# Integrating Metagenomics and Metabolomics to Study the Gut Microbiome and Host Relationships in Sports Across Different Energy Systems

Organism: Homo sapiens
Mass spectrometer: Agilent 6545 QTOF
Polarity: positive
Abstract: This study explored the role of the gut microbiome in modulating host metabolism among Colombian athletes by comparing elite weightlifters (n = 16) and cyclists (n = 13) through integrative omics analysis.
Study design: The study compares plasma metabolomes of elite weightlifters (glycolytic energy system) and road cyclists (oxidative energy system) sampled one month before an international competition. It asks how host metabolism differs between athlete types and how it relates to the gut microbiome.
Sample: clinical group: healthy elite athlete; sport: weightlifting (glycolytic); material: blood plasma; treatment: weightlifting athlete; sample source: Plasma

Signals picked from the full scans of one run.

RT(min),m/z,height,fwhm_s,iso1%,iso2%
9.50,966.393,2.5e3,10,-,-
9.50,1090.877,1.4e3,14,-,-
9.50,1080.672,1.4e3,7,-,-
9.50,1085.938,1.3e3,11,-,-
9.50,959.290,1.3e3,9,-,-
9.52,1023.601,2.8e3,5,-,-
9.52,1071.120,2.0e3,11,-,-
9.52,277.253,1.9e3,12,-,-
9.52,1071.005,1.7e3,8,68,-
9.52,915.897,1.4e3,9,-,-
9.52,1025.660,1.3e3,9,-,-
9.53,286.144,8.9e3,4,-,-
9.53,1090.757,1.8e3,6,-,-
9.55,214.254,3.1e3,6,-,-
9.55,1088.630,1.6e3,7,-,-
9.55,75.973,1.4e3,14,-,-
9.55,979.722,1.2e3,7,-,-
9.57,966.689,1.7e3,6,-,-
9.58,316.284,3.5e3,4,-,-
9.60,1087.695,1.7e3,9,-,-
9.61,966.508,1.5e3,16,-,-
9.63,272.259,2.7e3,4,-,-
9.65,105.033,4.0e3,5,-,-
9.65,77.039,2.6e3,11,-,-
9.65,67.998,2.0e3,20,-,-
9.66,270.279,1.7e3,5,-,-
9.66,1023.567,1.5e3,8,-,-
9.66,1015.838,1.2e3,6,-,-
9.68,368.281,3.5e3,4,-,-
9.68,583.254,2.5e3,8,49,-
9.68,582.247,1.8e3,6,-,-
9.70,370.296,4.3e3,4,-,-
9.71,209.153,1.4e3,4,-,-
9.73,412.306,1.6e3,4,-,-
9.75,228.269,3.9e3,7,-,-
9.75,414.321,1.8e3,6,-,-
9.75,299.306,1.3e3,5,-,-
9.78,80.940,1.3e3,29,-,-
9.78,222.113,1.2e3,8,-,-
9.80,394.296,6.9e3,3,-,-
